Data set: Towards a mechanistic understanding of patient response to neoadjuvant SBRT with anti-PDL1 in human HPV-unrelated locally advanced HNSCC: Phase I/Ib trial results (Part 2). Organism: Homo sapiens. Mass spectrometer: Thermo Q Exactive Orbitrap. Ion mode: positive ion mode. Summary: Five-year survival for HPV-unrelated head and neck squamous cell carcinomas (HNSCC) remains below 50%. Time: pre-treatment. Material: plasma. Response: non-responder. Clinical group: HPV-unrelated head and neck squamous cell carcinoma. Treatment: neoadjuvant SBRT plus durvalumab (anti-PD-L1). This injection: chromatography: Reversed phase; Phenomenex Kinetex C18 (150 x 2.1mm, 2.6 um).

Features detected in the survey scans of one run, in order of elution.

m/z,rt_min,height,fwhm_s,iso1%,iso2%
148.993,3.74,2.7e4,5,-,-
140.903,3.74,2.5e4,5,-,-
198.862,3.74,2.1e4,5,-,-
194.154,3.74,2.1e4,2,-,-
88.076,3.74,2.0e4,8,-,-
231.928,3.74,1.8e4,5,-,-
179.933,3.74,1.7e4,6,-,-
196.865,3.74,1.6e4,5,-,-
136.112,3.74,1.6e4,3,-,-
232.896,3.74,1.6e4,3,-,-
242.925,3.74,1.6e4,3,-,-
165.925,3.74,1.6e4,3,-,-
98.919,3.74,1.5e4,4,-,-
294.938,3.74,1.5e4,3,-,-
184.889,3.74,1.3e4,3,-,-
184.169,3.74,1.2e4,2,-,-
190.902,3.74,1.1e4,5,-,-
274.881,3.74,1.0e4,3,-,-
316.848,3.74,9.6e3,3,-,-
150.932,3.74,9.5e3,4,-,-
362.926,3.74,9.0e3,2,-,-
199.990,3.74,8.3e3,4,-,-
174.938,3.74,8.3e3,2,-,-
106.039,3.74,8.3e3,6,-,-
220.865,3.74,8.1e3,3,-,-
352.897,3.74,7.8e3,2,-,-
173.078,3.74,7.7e3,17,-,-
111.092,3.74,7.7e3,7,-,-
165.113,3.74,7.6e3,4,-,-
108.081,3.74,7.2e3,2,-,-
128.143,3.74,7.1e3,3,-,-
116.107,3.74,6.9e3,3,-,-
276.878,3.74,6.8e3,2,-,-
258.889,3.74,6.5e3,3,-,-
65.019,3.74,6.4e3,6,-,-
848.537,3.74,6.2e3,3,-,-
230.894,3.74,6.1e3,3,-,-
248.860,3.74,6.1e3,2,-,-
123.941,3.74,5.9e3,4,-,-
866.539,3.74,5.9e3,3,-,-
234.893,3.74,5.7e3,3,-,-
222.867,3.74,5.7e3,3,-,-
252.876,3.74,5.7e3,2,-,-
178.881,3.74,5.5e3,2,-,-
182.154,3.74,5.3e3,2,-,-
354.285,3.74,5.2e3,8,-,-
200.859,3.74,5.0e3,5,-,-
708.263,3.74,5.0e3,2,-,-
204.933,3.74,4.9e3,3,-,-
863.512,3.74,4.9e3,8,68,-
164.909,3.74,4.4e3,3,-,-
142.123,3.74,4.4e3,4,-,-
872.537,3.74,4.2e3,3,50,-
132.987,3.74,4.2e3,4,-,-
167.922,3.74,4.2e3,3,-,-
171.943,3.74,4.0e3,3,-,-
225.881,3.74,3.9e3,2,-,-
148.112,3.74,3.9e3,3,-,-
795.572,3.74,3.8e3,14,-,-
453.334,3.74,3.7e3,4,-,-
129.102,3.74,3.6e3,2,-,-
142.901,3.74,3.6e3,7,-,-
550.628,3.74,3.5e3,13,-,-
137.948,3.74,3.5e3,3,-,-
261.892,3.74,3.4e3,4,-,-
280.821,3.74,3.4e3,4,-,-
99.092,3.74,3.2e3,6,-,-
163.907,3.74,3.1e3,3,-,-
144.113,3.74,3.1e3,6,-,-
210.977,3.74,3.0e3,3,-,-
120.102,3.74,3.0e3,7,-,-
164.143,3.74,3.0e3,7,-,-
87.092,3.74,2.9e3,6,-,-
222.052,3.74,2.9e3,3,-,-
876.568,3.74,2.8e3,5,-,-
119.058,3.74,2.8e3,4,-,-
812.516,3.74,2.8e3,5,-,-
610.309,3.74,2.3e3,4,-,-
322.793,3.74,2.2e3,2,-,-
332.839,3.74,2.1e3,3,-,-
791.573,3.74,2.0e3,6,-,-
780.551,3.75,5.5e4,13,50,-
230.247,3.75,5.0e4,2,-,-
304.299,3.75,4.9e4,2,23,-
173.201,3.75,1.9e4,3,-,-
94.065,3.75,9.7e3,3,-,-
79.990,3.75,9.6e3,8,-,-
226.216,3.75,6.1e3,3,-,-
820.524,3.75,5.8e3,4,-,-
240.232,3.75,5.4e3,3,-,-
189.962,3.75,3.4e3,4,-,-
145.170,3.76,1.5e5,2,-,-
100.112,3.76,9.5e4,2,-,-
804.551,3.76,6.8e4,7,53,-
140.068,3.76,4.6e4,2,-,-
332.331,3.76,3.9e4,2,-,-
284.331,3.76,2.3e4,3,-,-
258.279,3.76,2.2e4,2,-,-
725.556,3.76,2.1e4,7,61,-
830.566,3.76,2.0e4,4,52,-
542.321,3.76,1.9e4,15,-,-
832.582,3.76,1.8e4,3,51,-
828.550,3.76,9.1e3,4,-,-
576.279,3.76,5.5e3,3,-,-
586.309,3.76,4.2e3,3,-,-
518.321,3.77,5.8e4,3,-,-
334.911,3.78,6.1e4,1,-,-
153.033,3.78,5.1e4,2,-,-
133.033,3.79,3.8e5,1,-,-
114.558,3.79,3.6e5,2,-,-
137.998,3.79,3.4e5,4,-,-
94.545,3.79,3.0e5,3,-,-
204.020,3.79,2.9e5,3,-,-
317.659,3.79,2.3e5,3,-,-
343.923,3.79,1.5e5,3,-,-
214.982,3.79,8.6e4,1,-,-
164.067,3.80,3.8e5,4,-,-
208.039,3.80,2.9e5,4,-,-
808.584,3.80,2.2e5,3,72,-
326.880,3.80,1.7e5,4,-,-
223.014,3.80,1.4e5,5,-,-
151.035,3.80,4.1e5,4,-,-
212.986,3.80,4.0e5,18,-,-
224.988,3.80,3.9e5,5,-,-
195.020,3.80,3.9e5,18,-,-
225.972,3.80,3.9e5,3,-,-
182.022,3.80,3.6e5,16,-,-
288.633,3.80,3.4e5,3,-,-
354.931,3.80,3.2e5,5,-,-
118.028,3.80,3.2e5,2,-,-
91.008,3.80,3.0e5,2,-,-
297.146,3.80,3.0e5,2,-,-
310.161,3.80,2.7e5,5,-,-
104.008,3.80,2.6e5,3,-,-
134.530,3.80,2.5e5,3,-,-
787.603,3.80,2.4e5,4,62,-
482.323,3.80,2.3e5,4,-,-
810.600,3.80,2.2e5,4,-,-
407.755,3.80,2.2e5,3,-,-
161.995,3.80,2.1e5,3,-,-
813.683,3.80,2.1e5,3,-,-
73.532,3.80,2.1e5,4,-,-
167.986,3.80,2.0e5,6,-,-
341.923,3.80,2.0e5,4,-,-
811.604,3.80,1.9e5,3,-,-
146.989,3.80,1.8e5,4,-,-
95.060,3.80,1.8e5,11,-,-
186.000,3.80,1.7e5,4,-,-
336.909,3.80,1.7e5,2,-,-
130.035,3.80,1.6e5,3,-,-
431.755,3.80,1.6e5,1,-,-
328.878,3.80,1.6e5,3,-,-
216.986,3.80,1.5e5,3,-,-
701.559,3.80,1.5e5,4,-,-
70.991,3.80,1.5e5,7,-,-
240.099,3.80,1.5e5,3,-,-
141.921,3.80,1.4e5,2,-,-
179.991,3.80,1.3e5,4,-,-
338.907,3.80,1.3e5,2,-,-
689.558,3.80,1.2e5,3,-,-
731.604,3.80,1.1e5,2,-,-
313.928,3.80,1.1e5,5,-,-
152.047,3.80,1.0e5,2,-,-
230.005,3.80,8.8e4,10,-,-
166.980,3.81,4.0e5,6,-,-
117.028,3.81,3.9e5,4,-,-
82.537,3.81,3.7e5,3,-,-
203.022,3.81,3.5e5,4,-,-
97.991,3.81,3.2e5,11,-,-
188.978,3.81,3.2e5,12,-,-
103.011,3.81,3.1e5,2,-,-
221.994,3.81,3.0e5,5,-,-
116.517,3.81,3.0e5,3,-,-
401.264,3.81,3.0e5,3,44,-
70.492,3.81,2.9e5,12,-,-
69.993,3.81,2.8e5,10,-,-
113.518,3.81,2.5e5,8,-,-
143.959,3.81,2.4e5,19,-,-
288.640,3.81,2.4e5,4,-,-
118.527,3.81,2.3e5,8,-,-
95.003,3.81,2.3e5,3,-,-
112.516,3.81,2.2e5,7,-,-
92.503,3.81,2.2e5,9,-,-
121.958,3.81,2.1e5,5,-,-
151.950,3.81,2.1e5,6,-,-
131.021,3.81,2.0e5,4,-,-
86.559,3.81,2.0e5,3,-,-
180.044,3.81,1.9e5,5,-,-
203.971,3.81,1.9e5,9,-,-
104.030,3.81,1.9e5,2,-,-
204.011,3.81,1.9e5,5,-,-
186.943,3.81,1.8e5,5,-,-
125.964,3.81,1.8e5,3,-,-
104.955,3.81,1.7e5,3,-,-
330.876,3.81,1.7e5,4,-,-
122.964,3.81,1.7e5,5,-,-
806.569,3.81,1.7e5,4,-,-
96.515,3.81,1.6e5,4,-,-
184.073,3.81,1.5e5,5,-,-
123.955,3.81,1.4e5,3,-,-
